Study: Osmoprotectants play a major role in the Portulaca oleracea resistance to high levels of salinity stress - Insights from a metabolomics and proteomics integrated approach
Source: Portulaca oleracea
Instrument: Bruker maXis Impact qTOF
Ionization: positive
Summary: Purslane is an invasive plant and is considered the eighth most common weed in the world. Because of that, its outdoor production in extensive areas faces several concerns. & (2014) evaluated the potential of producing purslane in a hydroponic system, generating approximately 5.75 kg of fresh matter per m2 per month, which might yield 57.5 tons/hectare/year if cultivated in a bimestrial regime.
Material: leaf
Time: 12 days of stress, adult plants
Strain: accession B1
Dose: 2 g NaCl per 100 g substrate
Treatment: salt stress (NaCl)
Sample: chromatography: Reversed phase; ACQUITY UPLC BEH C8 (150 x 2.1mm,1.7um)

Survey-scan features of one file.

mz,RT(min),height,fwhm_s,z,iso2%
719.856,6.89,1.2e3,23,-,-
700.553,6.89,1.2e3,78,-,-
897.142,6.89,1.0e3,17,-,-
1521.974,6.89,8.6e2,21,-,-
894.317,6.89,9.2e2,22,-,-
377.329,6.89,9.1e2,3,-,-
739.205,6.89,9.1e2,12,3,-
1035.749,6.89,8.2e2,8,-,-
683.575,6.90,1.1e3,48,-,-
797.581,6.91,1.2e3,12,-,-
360.323,6.91,9.8e2,6,-,-
784.584,6.91,9.2e2,9,-,-
893.982,6.92,9.1e2,6,-,-
984.206,6.92,8.5e2,4,-,-
1051.724,6.94,1.0e3,13,-,-
344.228,6.94,1.2e3,75,-,-
955.687,6.94,1.1e3,10,-,-
623.032,6.94,9.0e2,12,-,-
983.704,6.94,9.0e2,7,-,-
1087.788,6.94,8.6e2,7,-,-
839.101,6.95,1.2e3,38,-,-
300.896,6.95,1.0e3,9,-,-
306.894,6.95,9.3e2,16,-,-
701.179,6.95,9.2e2,3,-,-
550.629,6.95,8.0e2,4,-,-
345.134,6.96,9.6e2,6,-,-
1012.725,6.96,8.2e2,6,1,-
797.246,6.96,8.2e2,6,-,-
552.515,6.97,9.4e2,3,-,-
430.913,6.97,8.6e2,6,-,-
780.558,6.98,1.1e3,5,-,-
297.879,6.99,1.3e3,9,-,-
417.263,6.99,9.1e2,5,-,-
359.317,6.99,8.2e2,17,-,-
816.593,6.99,1.1e3,7,-,-
1013.226,6.99,1.0e3,14,-,-
751.537,6.99,9.2e2,27,2,-
855.955,7.00,9.6e2,3,-,-
817.262,7.00,8.3e2,11,-,-
1070.766,7.01,8.1e2,11,2,-
896.642,7.03,9.4e2,15,-,-
409.383,7.03,8.1e2,5,-,-
433.332,7.03,8.1e2,9,-,-
513.843,7.04,1.5e3,4,-,-
991.052,7.04,9.0e2,5,-,-
378.901,7.04,8.9e2,11,-,-
894.648,7.04,8.0e2,7,-,-
509.849,7.04,1.1e3,34,-,-
784.585,7.04,9.5e2,5,-,-
1029.748,7.04,8.0e2,8,-,-
838.600,7.05,1.1e3,25,-,-
836.610,7.05,9.5e2,10,-,-
720.527,7.05,8.1e2,16,-,-
797.914,7.06,1.0e3,11,-,-
438.379,7.07,9.8e2,19,-,-
699.549,7.08,2.1e3,33,-,-
971.706,7.08,1.1e3,16,-,-
1012.725,7.08,1.0e3,6,-,-
739.539,7.08,8.4e2,13,3,-
1073.706,7.09,2.1e3,12,1,-
758.222,7.09,1.2e3,25,-,-
1058.734,7.09,1.6e3,12,-,-
933.012,7.09,1.0e3,26,-,-
359.317,7.09,9.4e2,4,-,-
855.955,7.09,9.0e2,5,-,-
955.184,7.10,1.0e3,18,-,-
453.785,7.11,1.6e3,2,-,-
1521.969,7.11,1.1e3,21,-,-
531.853,7.11,1.0e3,5,-,-
495.833,7.11,1.0e3,20,-,-
430.911,7.11,8.2e2,4,-,-
549.407,7.12,1.1e3,24,-,-
874.970,7.12,9.0e2,7,-,-
913.998,7.12,8.8e2,37,-,-
899.747,7.13,1.0e3,20,-,-
926.164,7.13,9.5e2,18,-,-
308.195,7.13,8.6e2,11,-,-
675.250,7.13,8.4e2,2,-,-
778.233,7.14,9.9e2,32,-,-
894.317,7.14,9.7e2,23,-,-
700.844,7.16,1.3e3,6,-,-
681.160,7.17,9.8e2,3,-,-
353.267,7.17,9.2e2,17,-,-
816.593,7.17,9.2e2,6,-,-
809.578,7.18,9.6e2,10,-,-
354.282,7.19,8.5e2,8,-,-
855.287,7.19,8.0e2,3,-,-
719.857,7.21,9.2e2,4,-,-
777.898,7.21,9.2e2,12,-,-
371.228,7.21,8.0e2,10,-,-
901.547,7.22,1.3e3,16,-,-
473.829,7.22,1.1e3,17,-,-
406.331,7.22,8.9e2,10,-,-
913.665,7.24,1.1e3,10,-,-
897.146,7.24,8.9e2,2,-,-
409.381,7.24,8.5e2,14,-,-
720.192,7.24,1.1e3,26,-,-
826.630,7.25,1.4e3,12,-,-
809.581,7.25,9.0e2,6,-,-
297.878,7.25,8.1e2,12,-,-
436.278,7.26,1.1e3,82,-,-
855.287,7.27,9.2e2,4,-,-
1099.791,7.27,8.4e2,8,-,-
887.569,7.28,1.1e3,12,-,-
486.307,7.28,1.1e3,50,-,-
1070.765,7.28,1.1e3,4,2,-
449.355,7.28,1.0e3,13,-,-
354.286,7.28,9.4e2,11,-,-
430.913,7.28,8.7e2,13,-,-
904.566,7.29,1.8e3,15,-,-
428.425,7.29,9.8e2,12,-,-
954.687,7.29,9.6e2,7,-,-
573.522,7.29,8.8e2,5,-,-
304.895,7.29,1.1e3,8,-,-
300.930,7.30,9.1e2,16,-,-
491.838,7.31,1.5e3,19,-,-
797.581,7.31,9.5e2,15,-,-
619.528,7.32,1.4e3,3,-,-
523.865,7.32,1.2e3,68,-,-
720.526,7.32,8.1e2,7,-,-
778.567,7.33,1.2e3,10,-,-
300.897,7.33,1.1e3,26,-,-
295.300,7.33,1.0e3,19,-,-
984.207,7.34,8.4e2,9,-,-
313.274,7.34,1.2e3,5,-,-
814.633,7.34,1.0e3,13,-,-
1042.250,7.34,9.8e2,4,-,-
700.844,7.35,1.1e3,12,-,-
874.969,7.35,1.1e3,22,-,-
461.363,7.35,9.7e2,9,-,-
378.901,7.35,9.4e2,16,-,-
664.464,7.35,8.7e2,6,-,-
341.306,7.36,8.3e2,6,-,-
424.897,7.37,1.3e3,59,-,-
294.880,7.37,8.9e2,4,-,-
495.833,7.37,8.4e2,10,-,-
315.157,7.38,1.1e3,12,-,-
836.272,7.38,9.6e2,3,-,-
359.316,7.38,8.8e2,9,-,-
433.380,7.38,8.8e2,12,-,-
306.894,7.38,8.5e2,16,-,-
372.320,7.39,1.2e3,48,-,-
411.398,7.39,1.1e3,11,-,-
642.803,7.39,9.8e2,6,-,-
905.568,7.39,8.9e2,4,-,-
431.243,7.39,8.0e2,4,-,-
700.510,7.39,9.9e2,18,-,-
797.246,7.39,8.8e2,8,-,-
368.423,7.40,8.9e2,3,-,-
1013.227,7.41,8.9e2,7,-,-
424.364,7.41,8.7e2,7,-,-
324.153,7.43,1.0e3,50,-,-
438.379,7.43,8.4e2,15,-,-
722.517,7.44,8.3e2,8,-,-
878.706,7.44,1.1e3,13,-,-
354.285,7.45,9.9e2,22,-,-
619.528,7.45,8.6e2,3,-,-
780.557,7.47,1.2e3,29,-,-
867.621,7.47,1.1e3,69,-,-
855.288,7.47,8.1e2,8,-,-
489.807,7.48,1.1e3,19,-,-
297.878,7.49,1.4e3,10,-,-
681.494,7.49,9.8e2,15,-,-
635.502,7.49,9.3e2,12,-,-
353.266,7.49,8.0e2,3,-,-
587.358,7.50,1.4e3,15,-,-
473.829,7.50,9.5e2,17,-,-
899.746,7.51,1.0e3,30,-,-
345.135,7.51,1.0e3,21,-,-
431.242,7.51,9.8e2,26,-,-
1042.248,7.51,9.2e2,14,-,-
797.914,7.52,9.3e2,12,-,-
809.579,7.52,8.4e2,8,-,-
338.387,7.53,1.7e3,9,-,-
509.848,7.53,1.1e3,4,-,-
739.538,7.53,1.0e3,18,-,-
900.752,7.54,1.0e3,4,-,-
537.443,7.54,9.0e2,15,-,-
415.435,7.54,1.2e3,10,-,-
550.629,7.54,8.9e2,13,-,-
623.033,7.55,8.6e2,12,-,-
481.477,7.56,1.3e3,14,-,-
435.361,7.56,1.2e3,16,-,-
330.175,7.56,8.2e2,4,-,-
879.021,7.56,8.0e2,6,2,-
486.307,7.57,9.4e2,8,-,-
879.710,7.57,9.0e2,9,-,-
778.567,7.58,1.1e3,5,-,-
308.194,7.58,8.6e2,6,-,-
838.599,7.58,8.5e2,15,-,-
817.261,7.58,8.1e2,4,-,-
758.555,7.59,1.1e3,53,-,-
1521.974,7.59,9.2e2,13,-,-
984.206,7.59,9.0e2,7,-,-
926.163,7.59,8.6e2,4,-,-
397.405,7.59,2.2e3,13,-,-
739.203,7.59,1.2e3,22,-,-
857.684,7.60,1.4e3,20,-,-
663.520,7.60,9.7e2,10,-,-
300.930,7.60,9.3e2,7,-,-
